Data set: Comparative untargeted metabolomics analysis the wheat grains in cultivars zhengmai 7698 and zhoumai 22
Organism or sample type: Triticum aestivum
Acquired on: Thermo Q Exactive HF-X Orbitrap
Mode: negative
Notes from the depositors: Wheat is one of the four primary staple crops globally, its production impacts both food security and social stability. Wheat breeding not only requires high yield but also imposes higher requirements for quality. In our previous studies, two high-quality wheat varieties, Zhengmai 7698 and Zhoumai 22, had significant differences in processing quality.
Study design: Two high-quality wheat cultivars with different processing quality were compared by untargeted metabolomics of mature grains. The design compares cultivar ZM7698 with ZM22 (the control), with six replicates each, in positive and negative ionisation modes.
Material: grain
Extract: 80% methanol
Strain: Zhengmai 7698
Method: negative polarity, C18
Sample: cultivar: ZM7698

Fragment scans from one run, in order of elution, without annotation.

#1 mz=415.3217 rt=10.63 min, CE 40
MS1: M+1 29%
81.033 19
93.893 3
110.975 31
116.881 2
123.044 72
279.234 7
300.984 27
415.322 100

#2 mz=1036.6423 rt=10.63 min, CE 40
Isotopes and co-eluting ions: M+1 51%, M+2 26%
139.903 11
258.917 11
293.139 13
300.960 16
301.002 100
704.603 14
710.707 37
827.046 13
1036.644 34

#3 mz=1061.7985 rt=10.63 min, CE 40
112.985 32
213.920 27
237.214 23
279.239 33
281.252 68
300.957 49
301.013 100
312.026 28
349.239 34
485.212 28

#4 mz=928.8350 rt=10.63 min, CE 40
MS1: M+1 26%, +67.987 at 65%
71.005 34
258.937 33
300.981 100
323.827 39
332.927 44
556.335 38
755.673 37
862.587 43

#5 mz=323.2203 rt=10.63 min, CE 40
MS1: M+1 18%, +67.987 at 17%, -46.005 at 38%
66.048 4
85.876 4
95.047 4
98.955 4
129.011 4
148.929 4
178.994 6
199.000 5
214.933 33
214.960 21
243.178 4
255.233 100
296.845 5
300.991 16
302.989 7
323.221 64

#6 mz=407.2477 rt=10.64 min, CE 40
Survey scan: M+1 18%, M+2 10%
102.957 9
121.033 3
134.153 2
147.086 9
151.154 2
156.861 2
281.251 3
300.999 25
319.126 3
339.211 10
363.185 100
407.247 17

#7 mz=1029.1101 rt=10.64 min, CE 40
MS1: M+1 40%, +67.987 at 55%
196.115 22
249.857 21
300.993 100
407.207 22
422.426 21

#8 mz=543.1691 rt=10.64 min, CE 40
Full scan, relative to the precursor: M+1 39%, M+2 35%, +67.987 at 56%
102.955 100
109.062 12
300.967 29
301.008 59
308.061 12
324.016 13
339.209 23
349.242 12

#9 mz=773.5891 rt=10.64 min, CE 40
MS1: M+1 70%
93.949 29
258.905 32
300.969 100
301.013 100
517.396 32
658.821 36
711.006 54

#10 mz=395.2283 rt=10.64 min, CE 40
102.949 10
110.024 2
146.940 10
175.939 3
190.928 12
195.908 3
214.758 3
243.929 2
248.997 2
281.252 8
300.977 5
321.231 3
332.183 3
339.239 13
349.348 100
367.234 18
377.348 3
395.229 46

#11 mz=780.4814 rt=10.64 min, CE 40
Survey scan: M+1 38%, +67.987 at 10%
61.067 10
85.906 10
129.987 10
152.996 12
216.156 100
255.236 14
279.235 11
301.000 27
430.191 12

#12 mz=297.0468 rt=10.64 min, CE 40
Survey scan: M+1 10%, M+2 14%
50.081 4
57.053 4
92.928 14
132.982 7
149.009 47
160.978 15
220.057 22
237.001 5
256.987 11
264.985 24
276.993 10
281.019 7
297.048 100

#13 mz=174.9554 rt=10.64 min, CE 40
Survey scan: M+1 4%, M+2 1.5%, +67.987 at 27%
118.965 32
146.960 100
160.976 6
174.955 17

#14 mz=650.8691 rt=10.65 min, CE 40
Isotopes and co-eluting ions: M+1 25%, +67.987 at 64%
78.103 8
94.084 8
124.990 9
215.098 100
235.111 9
281.251 8
300.967 16
301.007 19
429.036 10

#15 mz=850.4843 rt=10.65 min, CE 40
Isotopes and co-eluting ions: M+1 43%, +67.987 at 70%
76.089 24
252.926 24
255.234 30
281.985 26
300.975 100
301.017 59
528.501 37
616.537 29
711.175 36
711.301 37

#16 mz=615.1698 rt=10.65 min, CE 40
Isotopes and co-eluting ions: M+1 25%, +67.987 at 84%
55.897 28
68.062 31
146.962 32
174.958 75
260.785 31
300.981 100
330.915 41
411.212 93
457.798 33
574.260 35

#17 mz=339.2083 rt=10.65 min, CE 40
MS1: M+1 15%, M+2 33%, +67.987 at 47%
158.917 4
183.013 11
221.120 4
242.000 5
271.231 8
278.988 5
281.249 19
290.989 4
298.996 4
300.982 24
339.206 100

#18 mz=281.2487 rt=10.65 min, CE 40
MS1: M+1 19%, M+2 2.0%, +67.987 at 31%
281.178 1
281.198 2
281.216 3
281.249 100

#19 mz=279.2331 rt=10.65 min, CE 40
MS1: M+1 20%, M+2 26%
186.840 1
190.994 1
218.988 1
238.996 2
259.002 1
279.233 100

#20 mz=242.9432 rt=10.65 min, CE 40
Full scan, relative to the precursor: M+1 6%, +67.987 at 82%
118.965 15
146.960 73
160.978 4
174.930 3
174.955 100

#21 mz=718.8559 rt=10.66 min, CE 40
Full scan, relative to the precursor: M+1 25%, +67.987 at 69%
57.062 15
59.013 23
155.838 17
300.965 32
301.007 100
710.198 32

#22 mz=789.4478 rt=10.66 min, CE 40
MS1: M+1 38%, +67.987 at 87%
177.197 17
281.252 17
300.991 100
631.111 18
711.312 28

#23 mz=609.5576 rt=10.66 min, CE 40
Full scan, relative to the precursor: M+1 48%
279.166 59
300.977 100
473.287 56
531.436 52
591.403 60

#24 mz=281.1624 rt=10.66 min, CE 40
281.178 1
281.198 2
281.216 3
281.248 100

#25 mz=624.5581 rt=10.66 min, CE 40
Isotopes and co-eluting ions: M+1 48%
281.287 23
300.979 37
327.292 16
501.044 14
624.559 100

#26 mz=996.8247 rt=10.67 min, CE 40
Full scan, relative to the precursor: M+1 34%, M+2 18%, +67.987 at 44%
153.850 15
198.878 15
244.061 18
301.001 100
480.543 17
711.293 23

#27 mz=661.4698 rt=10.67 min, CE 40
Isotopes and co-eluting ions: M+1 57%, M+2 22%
133.029 16
142.178 12
160.017 22
175.039 53
219.833 10
229.773 11
300.965 24
301.002 21
485.114 13
587.443 19
661.471 100

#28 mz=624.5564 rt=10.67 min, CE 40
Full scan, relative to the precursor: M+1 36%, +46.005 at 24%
281.288 22
300.974 71
301.016 29
327.297 16
342.657 11
624.562 100

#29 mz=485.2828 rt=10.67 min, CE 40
102.956 4
112.985 97
178.926 3
180.146 3
180.974 6
213.795 4
213.834 3
213.869 14
213.908 9
213.944 3
280.923 3
281.249 82
300.943 3
300.998 5
332.910 2
349.236 100
407.216 2
485.281 39

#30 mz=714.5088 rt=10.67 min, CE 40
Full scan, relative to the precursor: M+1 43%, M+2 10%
78.958 27
96.969 3
152.995 39
218.049 11
255.233 100
300.985 2
458.269 4
714.509 66
